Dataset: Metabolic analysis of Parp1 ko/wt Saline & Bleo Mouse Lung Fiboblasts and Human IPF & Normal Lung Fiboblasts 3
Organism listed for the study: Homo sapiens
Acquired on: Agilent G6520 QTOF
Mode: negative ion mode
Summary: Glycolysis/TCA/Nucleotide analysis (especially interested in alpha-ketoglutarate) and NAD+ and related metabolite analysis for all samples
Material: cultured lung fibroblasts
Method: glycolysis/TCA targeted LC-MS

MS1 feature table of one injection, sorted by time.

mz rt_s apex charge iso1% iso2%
176.046 891 7.6e2 - - -
327.018 891 5.5e2 - - -
316.063 891 4.5e2 - - -
581.955 892 8.4e2 - - -
121.029 893 9.3e2 - - -
263.052 893 5.3e2 - - -
146.044 894 9.4e2 - - -
339.031 896 8.3e2 - - -
314.902 896 6.0e2 - - -
433.297 896 5.2e2 - - -
235.172 896 4.8e2 - - -
709.933 896 4.5e2 - - -
503.275 896 4.5e2 - - -
208.068 897 5.0e2 - - -
796.019 897 4.6e2 - - -
423.092 897 4.5e2 - - -
317.093 897 4.3e2 - - -
195.029 898 5.0e2 - - -
121.033 900 6.1e2 - - -
269.242 901 4.6e2 - - -
171.100 902 9.9e2 - - -
299.003 902 6.7e2 - - -
173.958 902 5.6e2 - - -
176.041 903 8.2e2 - - -
250.975 903 5.2e2 - - -
211.930 904 5.9e2 - - -
330.921 905 4.8e2 - - -
193.051 906 7.6e2 - - -
129.090 906 5.7e2 - - -
310.899 907 6.3e2 - - -
285.099 908 8.6e2 - - -
470.254 908 7.5e2 - - -
257.922 908 4.3e2 - - -
292.892 909 9.3e2 - - -
1005.970 909 8.9e2 - - -
339.029 909 7.1e2 - - -
159.843 911 6.3e2 - - -
336.900 912 5.7e2 - - -
472.250 912 4.4e2 - - -
171.133 913 7.3e2 - - -
212.928 913 6.9e2 - - -
253.217 913 6.2e2 - - -
882.020 913 5.7e2 - - -
423.086 913 5.1e2 - - -
116.972 915 8.8e2 - - -
174.987 916 8.3e2 - - -
195.809 916 7.6e2 - - -
223.020 916 7.5e2 - - -
299.008 916 5.8e2 - - -
269.246 917 5.4e2 - - -
289.908 917 5.0e2 - - -
176.045 918 9.0e2 - - -
214.913 918 6.7e2 - - -
227.201 919 8.5e2 - - -
336.895 919 7.4e2 - - -
327.013 919 4.8e2 - - -
255.820 920 4.9e2 - - -
116.969 920 4.8e2 - - -
208.069 921 5.2e2 - - -
211.931 921 5.1e2 - - -
194.904 922 7.0e2 - - -
136.890 922 5.2e2 - - -
253.216 922 5.1e2 - - -
366.879 922 4.7e2 - - -
168.044 922 4.3e2 - - -
978.979 924 5.8e2 - - -
161.842 924 5.7e2 - - -
311.910 924 4.7e2 - - -
513.295 924 4.3e2 - - -
235.178 925 6.6e2 - - -
635.356 925 5.5e2 - - -
444.235 926 5.7e2 - - -
345.089 927 8.5e2 - - -
882.026 927 5.7e2 - - -
709.940 927 5.4e2 - - -
257.820 927 4.7e2 - - -
279.231 927 4.7e2 - - -
327.020 927 4.6e2 - - -
143.109 928 8.4e2 - - -
270.937 928 4.4e2 - - -
310.899 929 6.2e2 - - -
159.845 929 5.3e2 - - -
314.902 929 4.8e2 - - -
136.933 929 4.5e2 - - -
171.137 930 9.1e2 - - -
366.885 930 7.1e2 - - -
174.990 931 7.7e2 - - -
299.004 931 6.9e2 - - -
1007.990 931 5.4e2 - - -
435.083 931 4.5e2 - - -
227.200 932 9.0e2 - - -
581.958 932 6.4e2 - - -
982.309 933 7.8e2 - - -
470.256 933 5.6e2 - - -
515.283 933 4.4e2 - - -
121.028 934 6.2e2 - - -
194.904 934 6.0e2 - - -
241.217 935 8.6e2 - - -
488.284 935 4.4e2 - - -
162.838 936 5.2e2 - - -
327.016 937 5.7e2 - - -
212.927 939 5.6e2 - - -
978.977 940 5.8e2 - - -
263.050 940 5.7e2 - - -
314.908 940 5.1e2 - - -
330.922 941 8.3e2 - - -
173.957 941 7.3e2 - - -
136.890 941 5.8e2 - - -
305.021 942 5.0e2 - - -
136.934 943 6.2e2 - - -
290.907 943 5.2e2 - - -
171.101 944 9.6e2 - - -
174.990 944 8.3e2 - - -
345.088 944 6.3e2 - - -
255.821 944 6.1e2 - - -
306.073 944 5.5e2 - - -
187.093 945 4.6e2 - - -
336.899 946 8.4e2 - - -
248.043 946 8.2e2 - - -
116.072 946 6.2e2 - - -
159.842 946 5.6e2 - - -
289.909 947 7.1e2 - - -
171.133 947 6.7e2 - - -
1063.022 947 6.7e2 - - -
909.056 947 5.0e2 - - -
235.178 948 7.9e2 - - -
223.019 948 6.2e2 - - -
129.092 948 5.7e2 - - -
728.992 948 5.4e2 - - -
314.904 948 4.8e2 - - -
140.011 949 5.4e2 - - -
250.980 950 5.7e2 - - -
433.294 950 4.5e2 - - -
130.088 951 7.9e2 - - -
470.254 951 6.1e2 - - -
781.028 951 5.3e2 - - -
193.052 952 7.7e2 - - -
274.053 952 7.5e2 - - -
121.031 953 8.3e2 - - -
208.072 953 5.3e2 - - -
709.941 953 5.2e2 - - -
1005.973 954 9.2e2 - - -
882.012 954 4.9e2 - - -
305.019 955 4.5e2 - - -
195.810 956 6.2e2 - - -
173.957 957 4.8e2 - - -
193.049 958 6.9e2 - - -
882.025 958 4.4e2 - - -
281.247 959 9.7e2 - - -
255.822 959 4.9e2 - - -
129.091 960 6.1e2 - - -
270.937 961 7.5e2 - - -
336.895 961 7.2e2 - - -
253.215 962 6.4e2 - - -
214.916 962 4.4e2 - - -
212.930 964 6.5e2 - - -
882.020 965 6.4e2 - - -
195.031 965 5.8e2 - - -
253.217 965 5.8e2 - - -
173.955 966 7.8e2 - - -
160.840 966 4.7e2 - - -
316.064 966 4.6e2 - - -
311.906 966 4.3e2 - - -
214.914 967 7.9e2 - - -
470.259 969 4.8e2 - - -
958.338 969 4.8e2 - - -
982.417 970 5.6e2 - - -
130.089 970 5.6e2 - - -
488.285 970 5.4e2 - - -
856.979 971 8.9e2 - - -
366.884 971 6.9e2 - - -
588.951 971 5.5e2 - - -
693.972 971 5.4e2 - - -
330.916 972 8.6e2 - - -
271.154 972 5.7e2 - - -
208.070 972 5.5e2 - - -
314.910 972 5.2e2 - - -
909.042 972 4.4e2 - - -
285.099 973 9.2e2 - - -
310.901 973 8.5e2 - - -
171.105 973 5.9e2 - - -
269.244 973 5.4e2 - - -
503.278 973 4.8e2 - - -
192.958 974 5.9e2 - - -
270.939 974 5.2e2 - - -
305.025 975 4.8e2 - - -
380.986 977 4.4e2 - - -
488.961 978 7.0e2 - - -
538.960 978 5.5e2 - - -
250.980 979 6.9e2 - - -
197.807 980 8.2e2 - - -
470.254 983 7.7e2 - - -
339.031 984 5.9e2 - - -
330.977 984 5.4e2 - - -
635.356 984 5.2e2 - - -
152.937 984 4.8e2 - - -
116.970 985 8.6e2 - - -
438.962 985 6.3e2 - - -
274.049 986 8.2e2 - - -
171.101 986 7.7e2 - - -
116.072 986 7.2e2 - - -
136.890 986 6.3e2 - - -
223.017 986 5.0e2 - - -
272.086 986 4.9e2 - - -
272.884 986 4.5e2 - - -
287.910 987 9.5e2 - - -
285.099 987 8.8e2 - - -
193.096 987 7.1e2 - - -
308.074 987 6.9e2 - - -
235.181 987 6.8e2 - - -
174.989 987 6.3e2 - - -
299.009 987 5.7e2 - - -
257.817 987 5.5e2 - - -
332.911 987 4.5e2 - - -
311.904 988 6.3e2 - - -
982.405 988 6.0e2 - - -
211.929 988 5.5e2 - - -
503.277 988 5.4e2 - - -
161.840 988 4.8e2 - - -
581.956 989 6.6e2 - - -
195.811 990 5.4e2 - - -
325.014 991 9.2e2 - - -
366.884 991 7.8e2 - - -
1034.992 991 5.6e2 - - -
160.841 992 4.4e2 - - -
208.070 993 6.4e2 - - -
270.934 994 4.7e2 - - -
155.945 995 5.0e2 - - -
1005.964 996 8.3e2 - - -
313.904 996 4.7e2 - - -
332.916 997 6.4e2 - - -
388.971 997 6.0e2 - - -
728.994 997 5.7e2 - - -
253.217 997 5.3e2 - - -
132.995 998 5.0e2 - - -
193.051 1000 8.3e2 - - -
192.956 1000 6.3e2 - - -
299.001 1000 5.4e2 - - -
388.964 1000 5.4e2 - - -
130.088 1001 8.1e2 - - -
581.952 1002 6.9e2 - - -
255.822 1002 6.0e2 - - -
755.982 1003 9.7e2 - - -
284.265 1003 9.7e2 - - -
174.988 1003 7.4e2 - - -
274.053 1003 6.3e2 - - -
212.927 1003 4.9e2 - - -
116.973 1004 8.2e2 - - -
1080.007 1004 7.8e2 - - -
709.939 1004 5.6e2 - - -
635.355 1005 5.9e2 - - -
211.928 1005 5.6e2 - - -
882.015 1005 5.5e2 - - -
272.883 1007 5.0e2 - - -
513.297 1007 4.5e2 - - -
199.168 1008 5.8e2 - - -
248.043 1009 7.9e2 - - -
227.200 1009 7.5e2 - - -
299.004 1009 6.7e2 - - -
1007.997 1010 5.8e2 - - -
132.999 1010 4.5e2 - - -
978.980 1011 5.4e2 - - -
212.926 1012 5.2e2 - - -
994.028 1012 4.4e2 - - -
329.028 1013 7.3e2 - - -
177.037 1013 5.2e2 - - -
257.819 1013 4.8e2 - - -
339.028 1014 5.3e2 - - -
268.900 1014 5.0e2 - - -
155.947 1014 4.9e2 - - -
327.019 1014 4.7e2 - - -
959.971 1015 9.8e2 - - -
489.283 1015 6.1e2 - - -
307.080 1015 5.1e2 - - -
241.218 1016 9.4e2 - - -
856.982 1016 6.7e2 - - -
211.932 1016 6.2e2 - - -
223.020 1016 6.1e2 - - -
345.087 1016 5.6e2 - - -
939.994 1016 5.1e2 - - -
983.732 1016 4.5e2 - - -
130.084 1017 6.9e2 - - -
171.100 1019 6.9e2 - - -
188.056 1019 5.2e2 - - -
989.011 1019 4.6e2 - - -
173.957 1021 9.2e2 - - -
310.898 1021 7.9e2 - - -
257.924 1021 5.6e2 - - -
472.244 1021 5.2e2 - - -
211.928 1022 5.7e2 - - -
192.958 1022 4.6e2 - - -
305.024 1023 6.8e2 - - -
581.956 1023 6.8e2 - - -
366.885 1024 6.3e2 - - -
314.904 1024 6.0e2 - - -
195.809 1024 5.8e2 - - -
143.105 1025 7.5e2 - - -
116.970 1026 9.6e2 - - -
1005.970 1026 9.0e2 - - -
177.038 1026 6.4e2 - - -
1034.989 1026 4.9e2 - - -
285.097 1027 9.7e2 - - -
470.250 1027 6.5e2 - - -
274.051 1027 5.3e2 - - -
129.092 1027 5.2e2 - - -
287.908 1028 9.5e2 - - -
235.181 1029 8.0e2 - - -
444.235 1029 5.8e2 - - -
199.171 1029 5.2e2 - - -
176.045 1030 9.8e2 - - -
856.980 1030 8.0e2 - - -
310.901 1031 9.9e2 - - -
305.020 1031 6.4e2 - - -
129.089 1032 6.3e2 - - -
235.177 1032 5.9e2 - - -
115.076 1033 9.6e2 - - -
1063.020 1033 6.7e2 - - -
192.955 1033 4.8e2 - - -
173.956 1034 9.3e2 - - -
116.073 1034 5.5e2 - - -
332.913 1034 4.4e2 - - -
287.911 1035 8.8e2 - - -
489.285 1035 6.2e2 - - -
1007.992 1035 5.9e2 - - -
265.044 1036 6.8e2 - - -
255.819 1036 5.5e2 - - -
212.929 1036 5.1e2 - - -
709.937 1036 4.5e2 - - -
142.021 1036 4.4e2 - - -
253.217 1037 5.0e2 - - -
208.070 1039 6.4e2 - - -
940.002 1039 5.5e2 - - -
116.968 1040 6.1e2 - - -
299.008 1041 6.3e2 - - -
433.291 1041 5.8e2 - - -
909.055 1041 5.2e2 - - -
152.935 1041 4.4e2 - - -
229.017 1042 4.5e2 - - -
1042.032 1043 8.5e2 - - -
198.954 1043 7.6e2 - - -
198.997 1043 5.2e2 - - -
235.182 1043 5.2e2 - - -
503.271 1044 5.5e2 - - -
96.967 1044 5.3e2 - - -
177.040 1046 4.9e2 - - -
359.121 1047 6.3e2 - - -
332.919 1047 4.7e2 - - -
488.281 1047 4.4e2 - - -
176.985 1048 5.9e2 - - -
470.256 1048 5.1e2 - - -
214.913 1049 5.2e2 - - -
709.938 1050 5.0e2 - - -
171.136 1051 9.3e2 - - -
1008.000 1051 5.5e2 - - -
346.057 1053 9.8e2 - - -
661.366 1053 5.7e2 - - -
311.908 1053 4.8e2 - - -
176.043 1054 8.4e2 - - -
276.933 1054 6.1e2 - - -
259.921 1054 5.2e2 - - -
978.983 1055 6.4e2 - - -
305.026 1055 5.0e2 - - -
313.909 1056 4.6e2 - - -
728.998 1056 4.4e2 - - -
116.971 1057 8.1e2 - - -
299.004 1057 7.9e2 - - -
287.913 1058 7.5e2 - - -
253.220 1058 4.4e2 - - -
274.052 1059 6.9e2 - - -
503.276 1059 5.1e2 - - -
155.946 1059 4.8e2 - - -
290.907 1059 4.4e2 - - -
325.018 1060 7.2e2 - - -
433.293 1060 6.5e2 - - -
257.925 1061 5.7e2 - - -
311.907 1061 5.1e2 - - -
989.020 1061 4.8e2 - - -
693.967 1061 4.5e2 - - -
177.038 1062 6.7e2 - - -
255.824 1062 5.6e2 - - -
176.984 1062 4.3e2 - - -
129.091 1063 7.2e2 - - -
219.843 1063 4.6e2 - - -
1007.995 1064 5.5e2 - - -
444.240 1064 4.9e2 - - -
218.006 1064 4.9e2 - - -
253.219 1064 4.8e2 - - -
314.906 1065 6.1e2 - - -
248.044 1065 6.0e2 - - -
339.033 1066 4.5e2 - - -
116.967 1067 8.7e2 - - -
332.914 1067 5.1e2 - - -
285.098 1068 9.5e2 - - -
366.886 1069 6.3e2 - - -
257.822 1069 6.0e2 - - -
195.029 1069 6.0e2 - - -
197.805 1069 5.7e2 - - -
284.269 1070 7.5e2 - - -
227.201 1070 7.1e2 - - -
325.018 1070 6.1e2 - - -
